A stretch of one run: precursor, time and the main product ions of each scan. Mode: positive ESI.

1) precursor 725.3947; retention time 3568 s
```
- 333.3098; 19
- 339.9413; 18
- 351.3088; 86
- 361.2579; 26
- 362.2672; 33
- 364.2388; 100
- 365.2377; 88
- 439.3883; 4
- 601.6170; 8
- 627.5760; 8
- 666.5104; 62
- 669.5264; 9
- 682.5051; 6
- 706.8090; 5
- 707.5989; 32
- 708.3879; 43
```

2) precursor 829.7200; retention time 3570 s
```
- 184.0120; 100
- 184.9985; 5
- 688.6643; 40
- 811.7477; 17
```

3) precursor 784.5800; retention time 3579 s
```
- 184.0247; 100
- 390.2407; 9
- 392.3025; 15
- 393.3126; 5
- 446.3486; 9
- 599.5948; 5
- 601.5916; 8
- 643.5989; 10
- 724.5782; 8
- 725.5484; 52
- 766.6995; 9
```

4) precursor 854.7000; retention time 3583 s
```
- 183.9983; 60
- 655.5889; 5
- 692.7040; 5
- 712.8038; 4
- 713.6678; 100
- 794.6504; 10
- 795.6818; 9
- 796.6234; 10
```

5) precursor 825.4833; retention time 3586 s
```
- 183.9995; 15
- 451.4353; 95
- 549.4865; 9
- 550.4955; 17
- 551.4845; 7
- 552.4775; 7
- 644.6503; 9
- 645.6544; 6
- 662.6720; 4
- 684.6213; 10
- 765.5920; 20
- 766.6179; 15
- 807.8359; 12
- 808.4919; 100
```

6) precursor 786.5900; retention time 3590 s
```
- 184.0164; 63
- 339.2676; 7
- 364.2494; 6
- 392.2762; 100
- 395.3402; 37
- 420.3148; 13
- 448.3600; 44
- 474.3497; 7
- 768.6594; 22
```

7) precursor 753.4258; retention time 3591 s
```
- 339.9834; 19
- 361.3224; 49
- 362.2658; 19
- 364.2168; 7
- 365.2502; 9
- 379.3387; 100
- 390.2681; 8
- 392.2830; 70
- 393.3002; 65
- 612.6778; 8
- 709.5753; 5
- 710.6161; 6
- 735.6941; 30
- 736.4315; 31
```

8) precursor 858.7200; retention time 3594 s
```
- 184.0311; 100
- 185.0191; 17
- 282.9929; 7
- 474.3747; 6
- 577.5280; 4
- 673.5580; 7
- 696.7877; 5
- 717.7127; 21
- 799.5670; 7
- 815.6239; 17
- 816.7778; 4
- 840.7817; 14
```

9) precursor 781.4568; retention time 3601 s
```
- 184.0221; 7
- 339.9953; 13
- 389.3845; 45
- 392.2799; 10
- 393.2914; 6
- 407.3953; 100
- 420.3182; 6
- 421.3097; 5
- 640.6001; 5
- 656.6550; 43
- 657.6757; 26
- 721.5039; 11
- 722.5197; 7
- 763.7575; 9
- 764.4766; 24
```

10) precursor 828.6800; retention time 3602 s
```
- 184.0078; 100
- 629.5658; 17
- 666.7086; 22
- 687.6522; 86
- 769.5251; 4
- 810.7487; 8
```

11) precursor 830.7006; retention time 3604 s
```
- 184.0155; 100
- 184.9931; 11
- 669.6570; 10
- 690.6838; 9
- 813.7750; 7
```

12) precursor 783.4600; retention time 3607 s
```
- 183.9965; 36
- 339.9538; 10
- 341.0437; 5
- 342.0999; 9
- 389.3879; 21
- 390.4379; 14
- 391.3815; 27
- 407.3847; 62
- 408.4098; 41
- 409.4296; 61
- 599.4903; 17
- 600.5798; 20
- 603.7200; 4
- 658.7054; 8
- 723.5225; 79
- 724.5221; 100
- 766.3309; 34
```

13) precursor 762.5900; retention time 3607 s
```
- 183.9988; 100
- 185.0180; 23
- 186.0064; 8
- 577.5297; 24
- 621.5858; 4
```

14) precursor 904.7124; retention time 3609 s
```
- 183.9911; 100
- 594.6024; 7
- 603.5852; 6
- 605.6883; 5
- 763.6828; 76
- 768.7291; 8
- 845.7037; 14
- 886.7490; 5
- 887.7029; 10
```

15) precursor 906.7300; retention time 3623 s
```
- 184.0002; 100
- 185.0122; 10
- 185.9915; 5
- 283.1249; 4
- 620.6832; 8
- 646.5938; 18
- 723.7253; 5
- 765.7437; 46
- 770.6370; 6
- 821.6715; 5
- 847.1413; 6
- 847.7966; 7
- 888.6220; 11
- 889.8662; 4
```

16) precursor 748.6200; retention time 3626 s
```
- 184.0353; 100
- 185.0295; 8
- 364.2570; 53
- 385.2749; 21
- 390.3219; 4
- 563.5443; 4
- 607.6115; 21
- 730.5873; 11
```

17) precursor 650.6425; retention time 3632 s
```
- 266.2182; 5
- 284.2502; 9
- 384.3511; 19
- 632.6578; 100
- 633.6077; 8
```

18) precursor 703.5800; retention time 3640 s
```
- 184.0259; 100
- 364.2491; 13
- 365.2439; 12
- 685.6015; 19
```

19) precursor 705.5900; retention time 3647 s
```
- 184.0099; 100
- 184.9415; 5
- 579.3589; 12
- 687.6132; 10
```

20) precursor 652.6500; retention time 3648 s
```
- 341.2842; 6
- 633.6929; 6
- 634.6766; 100
- 635.5497; 9
```

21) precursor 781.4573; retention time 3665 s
```
- 339.9896; 12
- 389.4124; 41
- 392.3041; 4
- 407.3959; 100
- 656.7374; 7
- 657.7070; 5
- 722.5732; 4
- 763.4542; 5
- 764.4246; 24
```

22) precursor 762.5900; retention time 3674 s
```
- 184.0307; 100
- 185.0022; 27
- 186.0178; 10
- 577.5651; 33
- 621.6460; 18
```

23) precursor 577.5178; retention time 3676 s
```
- 123.0495; 3
- 135.0731; 5
- 137.0932; 4
- 149.1383; 4
- 151.1151; 4
- 165.0883; 3
- 221.2602; 3
- 237.1695; 6
- 239.1703; 25
- 247.1895; 11
- 265.1903; 50
- 267.2859; 3
- 303.2455; 3
- 313.2308; 3
- 321.2239; 14
- 341.3262; 3
- 503.5884; 8
- 521.5776; 3
- 559.4682; 5
- 568.8932; 3
- 577.5244; 100
```

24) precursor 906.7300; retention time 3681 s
```
- 183.9735; 100
- 594.5449; 10
- 607.6083; 5
- 646.6195; 5
- 723.7313; 5
- 765.7406; 23
- 770.6794; 6
- 821.4860; 4
- 847.6474; 13
- 888.7087; 7
```

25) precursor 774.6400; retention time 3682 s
```
- 184.0128; 100
- 390.2595; 11
- 633.5965; 14
- 731.5176; 10
```

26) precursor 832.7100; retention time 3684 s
```
- 184.0303; 100
- 185.0085; 17
- 689.6837; 5
- 690.7249; 9
- 691.7018; 70
- 773.5707; 5
```

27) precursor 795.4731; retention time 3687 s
```
- 183.9823; 96
- 184.9839; 7
- 264.1575; 7
- 339.9258; 15
- 403.3805; 45
- 421.3667; 100
- 457.2757; 5
- 459.1928; 5
- 523.5337; 8
- 524.5352; 5
- 614.6093; 13
- 615.5997; 6
- 648.6532; 9
- 653.5415; 6
- 654.5427; 34
- 670.6205; 14
- 671.6367; 8
- 735.5317; 24
- 736.5164; 15
- 776.9814; 5
- 777.7559; 11
- 778.4564; 21
```

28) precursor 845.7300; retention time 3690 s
```
- 184.0040; 100
- 185.0145; 23
- 186.0012; 7
- 507.1920; 6
- 660.7179; 19
- 682.7914; 5
- 683.7102; 10
- 690.7663; 4
- 704.6807; 9
- 786.6914; 4
- 826.7511; 6
- 827.7397; 38
```

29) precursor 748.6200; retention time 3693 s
```
- 184.0120; 100
- 184.9800; 9
- 364.2381; 67
- 385.2675; 26
- 390.2492; 6
- 563.5597; 6
- 607.5878; 19
- 730.5135; 14
- 748.6094; 5
```

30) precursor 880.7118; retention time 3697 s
```
- 183.9951; 100
- 579.4540; 10
- 580.4539; 11
- 581.4804; 12
- 603.6251; 5
- 604.5850; 15
- 605.5602; 21
- 739.6638; 36
- 821.6671; 17
- 863.7495; 6
```

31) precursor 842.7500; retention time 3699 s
```
- 125.0292; 4
- 141.8481; 5
- 182.7961; 5
- 184.0730; 100
- 257.2618; 5
- 279.2455; 6
- 294.3100; 6
- 311.1862; 5
- 312.3248; 12
- 474.2787; 6
- 520.9896; 6
- 584.5579; 5
- 662.6776; 35
- 737.4955; 6
- 832.0551; 5
```

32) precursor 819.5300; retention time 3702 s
```
- 184.0080; 89
- 184.9710; 16
- 321.9343; 12
- 445.4572; 58
- 463.4454; 100
- 634.6202; 13
- 673.6874; 4
- 678.6575; 7
- 695.7216; 6
- 759.5361; 5
- 800.7645; 10
- 801.7803; 9
- 802.5434; 12
```

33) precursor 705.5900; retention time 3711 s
```
- 184.0078; 100
- 184.9254; 5
- 579.3942; 10
- 687.6126; 15
```

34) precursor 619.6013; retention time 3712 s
```
- 135.0266; 6
- 137.0327; 4
- 149.0588; 5
- 163.0840; 4
- 165.1003; 4
- 191.1025; 4
- 205.1256; 6
- 219.1906; 5
- 233.2076; 7
- 247.2539; 5
- 261.2065; 5
- 289.2555; 5
- 297.2789; 6
- 345.3272; 50
- 363.3157; 100
- 363.9605; 5
- 373.3610; 11
- 391.3767; 22
- 601.6560; 5
```

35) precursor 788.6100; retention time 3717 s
```
- 184.0296; 100
- 185.0225; 5
- 603.5568; 48
- 647.6606; 11
```

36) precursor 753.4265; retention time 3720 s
```
- 340.0635; 16
- 361.3214; 46
- 362.2936; 23
- 364.2664; 13
- 365.3092; 12
- 379.3635; 93
- 389.3937; 7
- 390.2656; 12
- 392.2906; 100
- 393.2885; 83
- 482.4825; 4
- 612.6409; 14
- 629.6133; 5
- 694.6534; 5
- 697.5739; 33
- 709.6397; 7
- 710.5297; 6
- 734.9306; 4
- 735.7032; 51
- 736.4597; 23
```

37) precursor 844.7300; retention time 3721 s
```
- 184.0165; 100
- 185.0290; 10
- 659.6335; 6
- 703.7076; 36
- 825.7595; 14
- 826.7552; 22
```

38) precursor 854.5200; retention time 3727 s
```
- 183.9834; 29
- 480.5084; 73
- 554.5566; 4
- 578.5502; 13
- 579.5480; 15
- 580.4882; 7
- 581.5515; 9
- 655.6164; 9
- 712.6849; 7
- 713.6324; 17
- 793.7565; 6
- 794.6451; 100
- 795.6271; 42
- 810.7065; 9
- 836.1630; 6
- 837.4656; 83
```

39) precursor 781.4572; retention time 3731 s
```
- 184.0243; 9
- 340.0769; 13
- 389.4185; 42
- 392.3013; 10
- 393.4023; 9
- 407.4001; 100
- 420.3583; 7
- 421.3391; 7
- 627.6007; 6
- 640.6290; 8
- 656.6897; 16
- 657.6857; 9
- 721.5160; 23
- 722.5484; 17
- 763.8445; 13
- 764.5131; 26
```

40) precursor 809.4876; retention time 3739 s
```
- 184.0360; 7
- 339.9623; 12
- 417.4367; 47
- 435.4332; 100
- 749.5430; 9
- 750.5645; 5
- 792.3256; 18
```

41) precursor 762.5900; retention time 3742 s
```
- 184.0034; 100
- 184.9973; 24
- 185.9832; 10
- 577.5345; 34
- 621.6146; 11
- 762.5867; 5
```

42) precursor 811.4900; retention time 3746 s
```
- 184.0263; 20
- 340.0609; 14
- 341.0305; 6
- 341.9966; 12
- 417.4420; 50
- 418.4674; 31
- 419.4536; 40
- 435.4445; 100
- 436.4646; 70
- 437.4536; 97
- 630.6653; 17
- 631.7278; 12
- 648.7289; 9
- 649.6479; 4
- 751.5852; 16
- 752.6368; 10
- 793.5729; 13
- 794.4807; 38
```

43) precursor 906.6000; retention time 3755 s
```
- 183.9899; 100
- 283.0341; 9
- 283.8665; 8
- 286.9314; 9
- 577.6786; 13
- 605.4814; 15
- 607.6424; 14
- 622.4098; 7
- 624.5153; 7
- 633.6768; 8
- 635.6128; 9
- 645.6995; 12
- 646.5154; 19
- 648.8882; 10
- 723.8464; 7
- 765.7714; 8
- 770.6915; 25
- 819.4897; 10
- 821.6611; 15
- 847.4509; 47
- 888.6619; 17
- 890.6113; 10
```

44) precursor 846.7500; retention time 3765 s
```
- 183.9976; 100
- 184.9708; 15
- 575.5801; 9
- 661.6347; 35
- 705.6908; 7
- 828.7437; 14
```

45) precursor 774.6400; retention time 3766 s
```
- 184.0197; 100
- 184.8999; 5
- 385.2455; 6
- 390.2469; 18
- 633.6071; 17
- 731.5150; 13
- 756.5789; 4
- 774.6441; 7
```

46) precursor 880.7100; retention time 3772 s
```
- 184.0128; 100
- 283.0664; 7
- 286.9823; 10
- 579.5407; 18
- 581.5696; 6
- 594.5756; 4
- 607.5593; 15
- 621.4758; 29
- 739.7131; 37
- 793.5302; 17
- 795.5850; 5
- 820.6257; 4
- 821.6680; 29
- 837.6865; 24
- 862.6448; 8
- 863.5927; 13
```

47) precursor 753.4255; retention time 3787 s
```
- 339.9723; 11
- 361.3847; 40
- 362.2770; 26
- 364.2523; 14
- 365.2507; 14
- 379.3703; 63
- 389.3538; 6
- 390.3214; 7
- 391.3494; 4
- 392.2817; 100
- 393.2834; 94
- 508.4802; 4
- 612.6561; 18
- 709.5940; 5
- 710.6396; 8
- 735.6239; 45
- 736.4191; 24
```

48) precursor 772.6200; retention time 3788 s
```
- 184.0345; 100
- 631.5911; 19
- 729.5174; 14
- 754.5465; 5
```

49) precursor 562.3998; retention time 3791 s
```
- 238.2580; 4
- 255.2579; 7
- 280.3157; 6
- 300.3288; 5
- 306.2967; 7
- 307.3718; 7
- 324.3860; 5
- 326.3692; 6
- 372.2629; 4
- 427.0399; 8
- 475.5740; 7
- 476.7623; 5
- 488.5355; 5
- 526.6849; 4
- 527.4849; 8
- 544.5046; 100
- 545.4760; 28
- 551.3501; 10
- 553.9262; 18
```

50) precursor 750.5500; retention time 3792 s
```
- 184.0076; 8
- 359.2443; 8
- 361.2855; 17
- 364.2419; 100
- 365.2773; 7
- 387.2623; 41
- 390.2684; 64
- 392.2776; 23
- 609.5332; 12
- 626.5191; 6
- 707.6120; 5
- 732.5972; 33
```

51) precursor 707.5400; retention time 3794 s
```
- 184.0203; 100
- 185.0060; 25
- 185.9492; 4
- 688.9325; 5
- 689.7513; 75
```

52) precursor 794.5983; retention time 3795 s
```
- 184.0177; 100
- 184.9168; 4
- 264.2143; 5
- 495.3791; 6
- 509.4789; 5
- 521.5505; 14
- 522.4902; 5
- 523.5009; 32
- 535.5825; 8
- 537.5310; 7
- 549.5753; 12
- 551.5463; 8
- 614.7142; 10
- 648.7440; 4
- 652.8199; 4
- 653.5964; 92
- 670.6506; 7
- 735.5602; 38
- 738.7043; 6
- 776.6027; 7
- 777.7064; 6
- 794.5938; 14
```

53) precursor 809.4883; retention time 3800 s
```
- 184.0009; 13
- 339.9709; 11
- 417.4204; 44
- 435.4122; 100
- 684.7024; 6
- 749.5388; 16
- 750.6208; 11
- 791.7256; 5
- 792.4603; 15
```

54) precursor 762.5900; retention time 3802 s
```
- 184.0124; 100
- 185.0122; 24
- 185.9963; 10
- 378.2374; 4
- 577.5461; 50
- 621.6727; 8
```

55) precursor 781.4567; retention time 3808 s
```
- 183.9839; 13
- 339.9608; 12
- 389.3737; 39
- 392.2770; 16
- 393.3329; 13
- 407.3946; 100
- 421.3635; 9
- 509.4307; 17
- 510.4534; 21
- 521.5646; 8
- 522.4725; 10
- 524.5468; 8
- 536.5485; 8
- 538.5580; 8
- 627.5816; 11
- 640.6709; 14
- 656.6487; 13
- 657.7492; 11
- 721.5090; 26
- 722.5005; 30
- 763.8438; 17
- 764.5158; 31
```

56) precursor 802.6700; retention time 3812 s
```
- 184.0162; 100
- 184.9598; 4
- 603.5927; 17
- 617.6147; 8
- 661.6519; 64
- 759.6505; 9
- 784.6215; 10
- 785.6227; 5
```

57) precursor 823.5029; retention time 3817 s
```
- 184.0022; 28
- 339.9579; 12
- 431.4453; 52
- 449.4357; 100
- 523.4420; 9
- 524.5379; 7
- 549.4526; 13
- 550.5242; 12
- 551.5277; 16
- 552.5226; 13
- 563.5412; 5
- 577.4915; 8
- 578.5927; 5
- 642.7305; 4
- 682.5916; 4
- 763.5847; 8
- 764.6796; 10
- 804.7726; 4
- 805.8641; 13
- 806.5922; 12
```

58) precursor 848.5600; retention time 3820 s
```
- 184.0029; 48
- 184.9717; 13
- 186.0387; 5
- 321.9429; 11
- 473.5276; 21
- 474.4769; 60
- 491.4947; 27
- 492.4977; 100
- 549.4879; 26
- 551.5037; 10
- 563.4433; 5
- 575.4967; 21
- 576.5419; 4
- 577.5349; 37
- 603.5676; 4
- 649.6274; 5
- 663.7337; 10
- 707.6405; 5
- 747.5546; 17
- 829.8774; 17
- 830.7136; 12
- 831.5967; 22
```

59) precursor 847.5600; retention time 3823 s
```
- 184.0225; 80
- 185.0172; 14
- 321.9602; 17
- 473.5161; 71
- 491.5167; 100
- 575.5765; 5
- 576.5424; 4
- 662.6466; 14
- 828.8046; 9
- 829.9145; 12
- 830.6172; 8
```

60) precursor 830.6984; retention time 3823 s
```
- 184.0007; 100
- 575.5692; 7
- 668.6934; 15
- 689.6608; 100
- 771.6011; 9
```

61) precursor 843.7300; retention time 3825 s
```
- 183.9923; 100
- 459.2586; 9
- 505.2346; 18
- 572.5012; 4
- 658.6683; 4
- 825.6998; 39
- 826.7057; 23
```

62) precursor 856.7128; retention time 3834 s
```
- 183.9974; 100
- 537.5087; 7
- 554.4744; 9
- 555.5488; 11
- 580.5403; 18
- 581.5601; 24
- 583.5053; 5
- 715.6747; 11
- 769.4706; 14
- 770.5248; 7
- 796.8025; 4
- 797.5698; 5
- 838.6531; 6
- 839.7189; 10
```

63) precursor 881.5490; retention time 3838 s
```
- 183.9870; 6
- 507.5375; 100
- 580.5011; 6
- 605.6146; 4
- 606.5793; 12
- 621.5099; 8
- 864.4935; 90
```

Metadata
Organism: Homo sapiens
Mass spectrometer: LTQ Orbitrap Velos
Preparation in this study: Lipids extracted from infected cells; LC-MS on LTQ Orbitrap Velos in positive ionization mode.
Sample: treatment: icSARS-CoV infection; strain: 2B4; time: 36 h post-infection; dose: MOI 5; method: lipidomics, positive ionization, LTQ Orbitrap Velos; material: cells
Dataset: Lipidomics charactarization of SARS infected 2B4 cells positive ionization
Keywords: proteomics
Repository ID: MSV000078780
